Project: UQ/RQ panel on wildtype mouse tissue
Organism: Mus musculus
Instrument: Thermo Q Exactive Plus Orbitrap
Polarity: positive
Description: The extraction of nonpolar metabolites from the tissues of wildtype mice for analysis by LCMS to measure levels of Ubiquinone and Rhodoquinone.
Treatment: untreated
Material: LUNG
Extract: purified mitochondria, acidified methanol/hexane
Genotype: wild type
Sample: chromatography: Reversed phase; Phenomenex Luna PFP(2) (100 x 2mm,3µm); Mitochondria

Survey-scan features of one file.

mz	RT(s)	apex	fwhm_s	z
791.553	280	6.7e4	13	-
625.476	280	1.9e5	3	-
924.269	280	1.2e5	3	1
696.475	280	1.2e5	4	1
872.718	280	8.1e4	2	-
776.562	280	7.5e4	5	-
689.505	280	7.1e4	2	1
676.614	280	7.1e4	4	-
623.386	281	7.2e5	3	1
766.378	282	1.0e5	4	1
721.502	282	9.5e4	8	-
850.379	282	6.1e4	5	-
733.432	282	3.9e5	3	2
806.407	282	2.4e5	5	-
680.234	282	2.2e5	4	1
723.512	282	1.6e5	6	-
796.376	282	1.2e5	5	-
647.430	282	9.2e4	2	-
708.767	282	8.8e4	6	-
752.951	282	8.6e4	3	-
707.496	282	8.1e4	8	-
833.601	282	7.2e4	5	-
633.413	282	7.1e4	3	-
663.454	283	1.4e8	4	1
680.479	283	3.6e7	5	1
708.510	283	1.3e7	7	1
685.434	283	7.7e6	4	1
736.542	283	6.5e6	5	1
607.391	283	5.4e6	3	1
726.461	283	1.5e6	3	1
750.522	283	1.3e6	7	1
663.220	283	1.0e6	4	1
663.688	283	9.7e5	4	1
792.603	283	6.9e5	5	1
663.756	283	3.2e5	3	1
663.153	283	3.1e5	4	1
680.724	283	2.0e5	5	1
663.822	283	1.8e5	4	3
663.088	283	1.7e5	3	-
664.019	283	1.3e5	5	-
691.420	283	1.0e5	2	2
706.497	283	9.9e4	7	-
662.957	283	8.6e4	5	-
681.288	283	8.3e4	4	-
649.437	283	8.1e4	5	-
753.953	283	7.5e4	3	-
664.823	283	7.5e4	5	-
606.387	283	7.4e4	5	-
810.681	283	6.8e4	5	-
701.408	283	6.0e6	3	1
732.941	283	4.2e5	3	1
807.404	283	3.3e5	5	1
704.402	283	2.8e5	4	-
975.769	283	2.7e5	6	1
835.682	283	9.3e4	2	-
681.677	283	8.5e4	5	-
670.411	283	7.6e4	2	-
762.555	284	6.1e5	7	1
836.569	284	3.6e5	6	1
812.698	284	3.0e5	5	-
722.514	284	2.8e5	7	-
797.378	284	2.4e5	6	-
798.365	284	1.7e5	6	1
892.692	284	1.3e5	8	-
893.702	284	1.3e5	14	-
819.592	284	1.2e5	7	-
773.443	284	9.7e4	47	-
794.698	284	7.4e4	3	-
811.351	284	6.1e4	6	-
752.527	284	2.7e5	8	-
814.641	284	1.2e5	5	-
828.696	284	9.6e4	9	-
774.559	284	9.5e4	6	-
776.547	284	6.9e4	5	-
766.532	284	6.3e4	30	-
731.490	285	6.1e5	8	1
936.771	285	9.4e4	6	-
775.557	285	9.3e4	9	-
861.625	285	8.0e4	5	-
632.575	286	1.7e5	2	-
833.589	286	1.5e5	2	-
600.558	286	6.6e4	3	-
613.473	286	7.8e4	3	-
787.603	286	7.4e4	3	-
658.612	286	7.3e4	2	-
614.481	286	6.6e4	5	1
783.656	286	6.5e4	4	-
788.614	286	6.3e4	2	-
690.628	287	1.5e5	5	1
761.583	287	1.4e5	6	-
756.638	287	1.3e5	5	1
784.672	287	6.4e4	5	-
643.522	287	2.4e5	4	-
730.583	287	8.3e4	2	-
835.702	287	7.2e4	5	-
602.589	288	6.9e5	4	-
638.571	288	2.4e5	3	1
667.644	288	2.2e5	3	-
603.525	288	2.0e5	6	1
748.680	288	1.1e5	4	1
625.477	288	1.1e5	6	1
921.736	288	7.7e4	9	-
692.649	288	7.1e4	4	1
618.509	288	7.0e4	2	-
659.497	288	6.6e4	4	-
608.504	288	6.2e4	4	1
628.604	289	5.4e6	3	1
646.614	289	5.3e6	3	1
668.595	289	1.2e6	3	1
620.599	289	5.6e5	6	1
610.594	289	2.3e5	2	1
642.591	289	1.1e5	6	-
828.667	289	9.6e4	4	1
615.578	289	9.4e4	10	-
684.581	289	8.7e4	3	-
739.504	289	7.4e4	4	-
817.460	289	7.0e4	12	-
678.575	289	6.9e4	3	1
842.680	289	6.9e4	8	-
740.510	289	6.6e4	5	-
677.469	289	1.5e5	4	-
678.474	289	1.1e5	10	-
670.617	289	9.9e4	5	-
694.496	289	9.6e4	4	-
616.576	289	8.4e4	7	-
703.541	289	6.9e4	7	-
700.552	290	1.2e5	4	-
745.607	290	6.4e4	5	-
806.728	290	6.2e4	4	1
672.616	290	6.0e4	6	1
627.489	291	2.1e5	2	-
628.498	291	1.4e5	4	-
744.592	291	9.8e4	5	-
614.574	291	6.9e4	4	-
738.655	291	9.2e4	4	-
795.608	292	2.0e5	4	-
743.577	292	1.0e5	4	-
796.628	292	9.9e4	3	-
836.558	292	6.8e4	4	-
764.645	292	2.9e5	4	1
790.658	292	2.6e5	4	1
769.591	292	2.2e5	4	1
704.647	292	1.3e5	4	1
802.426	294	6.7e4	3	1
801.428	294	6.2e4	3	-
602.576	295	2.2e5	4	-
998.290	297	1.9e5	3	1
660.616	297	1.9e5	4	1
732.621	297	8.1e4	2	1
686.644	297	6.4e4	3	-
613.538	298	6.9e4	4	-
830.691	298	6.5e4	6	1
608.600	299	2.7e5	6	1
680.587	299	2.6e5	4	1
706.593	299	1.8e5	4	-
634.615	299	1.7e5	7	1
750.406	299	1.4e5	4	1
685.545	299	1.1e5	4	1
804.678	299	7.1e4	4	1
701.517	299	6.2e4	4	-
730.423	300	6.6e4	11	-
610.185	300	4.2e6	4	1
631.114	300	1.4e5	4	1
912.753	300	7.9e4	7	1
642.605	302	7.3e4	4	-
610.627	302	5.6e5	14	1
727.577	302	2.7e5	2	1
771.610	302	2.5e5	6	-
616.593	302	2.4e5	7	1
772.621	302	2.0e5	4	-
604.524	302	1.3e5	15	-
740.647	302	1.2e5	7	1
773.633	302	8.2e4	2	-
792.676	303	2.4e5	5	1
797.630	303	2.0e5	6	1
745.598	303	1.6e5	4	1
638.662	303	1.5e5	13	1
766.656	303	2.7e5	5	1
674.636	303	1.1e5	6	1
652.638	303	8.4e4	17	-
742.525	303	8.0e4	3	-
648.630	304	3.6e6	6	1
630.619	304	2.4e6	6	1
670.612	304	5.2e5	7	1
741.523	304	8.7e4	6	-
740.525	304	6.0e4	4	-
909.710	305	9.1e4	9	-
910.727	305	8.1e4	10	-
935.719	305	6.8e4	10	-
612.612	305	2.0e5	32	1
883.697	305	8.1e4	12	-
884.719	305	7.1e4	18	-
603.523	306	3.4e5	15	-
869.709	306	7.1e4	15	-
622.615	307	9.4e5	5	1
604.606	307	6.9e5	5	1
633.637	307	8.4e4	7	-
644.598	308	1.4e5	6	1
698.562	308	1.2e5	4	1
793.689	308	2.8e5	2	1
734.626	308	1.9e5	3	1
739.578	308	7.1e4	4	-
668.654	308	6.3e4	7	1
708.618	309	4.0e5	4	1
713.563	309	1.7e5	3	1
867.701	309	1.4e5	12	-
729.547	309	8.0e4	4	-
910.740	309	6.5e4	4	-
832.708	309	6.2e4	5	-
928.735	310	9.1e4	5	1
811.639	310	7.1e4	4	-
806.688	310	6.7e4	5	1
682.601	312	1.7e5	6	1
839.674	312	8.4e4	9	-
687.548	312	1.1e5	6	-
865.687	312	9.6e4	7	1
703.531	312	6.4e4	6	-
893.715	313	1.5e5	13	-
888.769	313	1.4e5	12	-
862.757	313	1.2e5	13	-
853.737	313	8.0e4	11	1
824.651	313	7.0e4	4	-
892.698	313	6.5e4	7	-
656.591	313	6.4e4	5	1
860.739	313	1.2e5	9	1
834.723	313	1.0e5	9	1
914.779	313	8.0e4	11	-
912.754	315	1.1e5	21	1
891.699	315	8.9e4	7	-
917.716	315	8.7e4	12	-
916.740	315	6.8e4	5	-
906.785	316	8.6e4	7	-
937.748	316	6.4e4	18	-
799.641	316	6.1e4	6	-
911.726	316	1.1e5	32	-
624.632	317	1.2e5	6	1
942.759	317	9.1e4	13	1
644.623	317	7.4e4	6	1
636.631	318	3.7e5	6	1
618.620	318	2.7e5	6	1
655.601	318	8.5e4	6	-
633.629	319	8.8e4	6	1
944.750	319	6.6e4	11	-
885.699	320	7.7e4	15	-
864.768	321	2.2e5	14	-
843.707	321	1.3e5	13	1
865.788	321	1.2e5	4	-
684.204	322	2.9e6	4	1
615.579	322	8.4e5	14	1
870.726	322	1.5e5	12	-
705.132	323	8.9e4	5	1
736.653	323	8.3e4	6	1
793.612	324	1.2e5	5	-
794.615	324	9.7e4	5	1
715.580	324	8.9e4	4	-
922.751	324	6.6e4	12	-
896.739	324	1.5e5	13	-
710.630	324	1.3e5	4	1
726.595	324	1.2e5	4	-
866.722	324	1.1e5	10	-
855.751	324	8.0e4	14	1
871.718	324	7.3e4	15	-
676.663	324	6.9e4	8	1
892.722	325	1.7e5	5	-
631.544	325	1.0e5	12	-
897.726	325	1.0e5	7	-
887.767	325	9.7e4	6	-
840.706	325	9.5e4	12	-
647.420	325	7.3e4	4	1
980.279	325	7.2e4	36	-
628.375	326	2.3e5	5	1
886.749	326	1.5e5	6	-
943.768	326	7.3e4	3	-
638.657	327	1.7e5	16	1
862.752	328	3.9e5	8	1
867.707	328	3.3e5	9	1
836.735	328	1.8e5	8	1
914.789	328	1.6e5	9	1
841.694	328	1.6e5	10	1
614.625	328	1.4e5	47	-
608.639	328	6.9e4	4	1
973.738	328	6.3e4	6	-
672.627	329	2.4e5	7	1
968.774	329	1.5e5	5	1
865.788	329	7.6e4	5	-
650.646	329	2.2e6	7	1
632.635	329	1.5e6	7	1
888.770	329	3.4e5	8	1
919.745	329	2.5e5	11	1
890.783	329	2.2e5	14	-
916.800	329	1.4e5	11	-
891.801	329	1.0e5	3	-
893.722	330	3.7e5	9	-
699.597	330	2.6e5	5	1
721.583	330	1.1e5	5	1
909.695	330	8.9e4	13	-
981.281	330	7.5e4	36	-
883.677	330	7.2e4	7	-
944.771	332	2.8e5	5	1
918.756	332	2.7e5	8	-
892.739	332	2.4e5	6	-
897.713	332	1.0e5	4	-
883.692	332	1.0e5	5	1
924.719	332	6.8e4	4	-
940.696	332	6.2e4	7	-
685.411	332	1.6e5	22	1
965.693	332	1.1e5	4	1
949.727	332	9.4e4	6	1
878.754	332	7.5e4	4	1
923.752	335	9.2e4	2	-
925.714	335	6.6e4	9	-
812.654	336	2.1e5	6	1
795.630	336	1.8e5	5	1
833.580	336	7.4e4	4	1
816.712	337	9.8e4	7	1
899.713	338	2.0e5	7	1
873.698	338	1.3e5	12	-
874.690	338	7.0e4	12	-
894.752	339	4.6e5	20	-
868.739	339	2.9e5	12	-
915.668	339	1.7e5	5	1
889.639	339	8.6e4	4	-
847.674	339	8.6e4	8	-
863.623	339	7.2e4	8	1
871.738	339	2.2e5	13	1
842.723	339	2.2e5	7	1
866.786	339	1.6e5	13	-
970.788	339	9.2e4	6	1
867.777	339	7.9e4	6	-
764.681	339	6.1e4	5	1
982.278	340	6.4e4	39	-
652.661	342	1.9e5	9	1
664.652	343	8.7e4	8	1
892.804	343	1.8e5	17	-
845.729	343	6.6e4	13	1
914.780	344	8.0e4	13	-
915.692	345	7.1e4	6	-
889.780	345	6.0e4	7	-
916.815	345	1.6e5	10	1
890.788	346	3.5e5	10	1
647.421	346	9.5e4	5	1
692.694	347	1.0e5	7	1
869.731	348	3.1e5	19	-
864.770	348	3.0e5	10	1
885.695	349	7.3e4	10	-
895.747	350	4.8e5	18	-
856.744	350	6.7e4	7	1
899.713	352	1.7e5	14	-
946.787	353	4.2e5	6	1
967.712	353	1.7e5	6	1
915.679	353	1.7e5	9	1
951.741	353	1.9e5	6	1
636.669	353	6.2e4	6	1
920.771	354	6.8e5	9	1
925.726	354	3.5e5	7	1
941.697	354	2.8e5	8	1
889.662	354	6.0e4	10	-
885.710	355	6.9e4	6	1
844.741	359	4.8e5	9	1
849.695	359	3.1e5	7	1
818.724	359	2.2e5	7	1
865.662	359	1.9e5	9	1
900.784	359	7.6e4	9	-
896.770	359	8.0e5	9	1
901.725	359	6.1e5	7	1
823.678	359	1.3e5	7	1
917.697	360	3.4e5	9	1
895.721	360	1.1e5	18	-
839.647	360	9.4e4	9	-
792.715	361	1.0e5	6	1
797.664	361	6.7e4	7	1
919.699	362	1.1e5	9	-
875.710	363	4.8e5	9	1
891.679	363	3.9e5	9	1
869.713	363	7.5e4	9	-
867.675	363	7.2e4	10	1
758.223	363	1.5e6	6	1
870.755	363	7.9e5	10	1
933.665	363	6.0e4	10	1
722.505	364	7.0e4	254	-
808.660	367	1.8e5	5	1
918.827	369	7.2e4	5	1
893.828	370	7.7e4	9	-
858.767	374	8.6e4	8	1
666.604	377	1.1e5	23	-
948.803	378	2.3e5	10	1
943.715	379	3.1e5	9	1
969.728	379	1.4e5	9	1
922.788	380	5.0e5	9	1
953.757	380	1.8e5	8	1
927.741	380	4.2e5	7	1
918.689	382	1.1e5	10	-
640.589	383	2.6e5	35	1
612.608	383	1.0e5	12	1
919.714	385	7.0e5	9	-
903.741	385	1.0e6	8	1
898.786	385	9.1e5	8	1
601.527	386	6.3e4	4	-
872.771	387	1.2e6	9	1
893.700	387	8.0e5	9	1
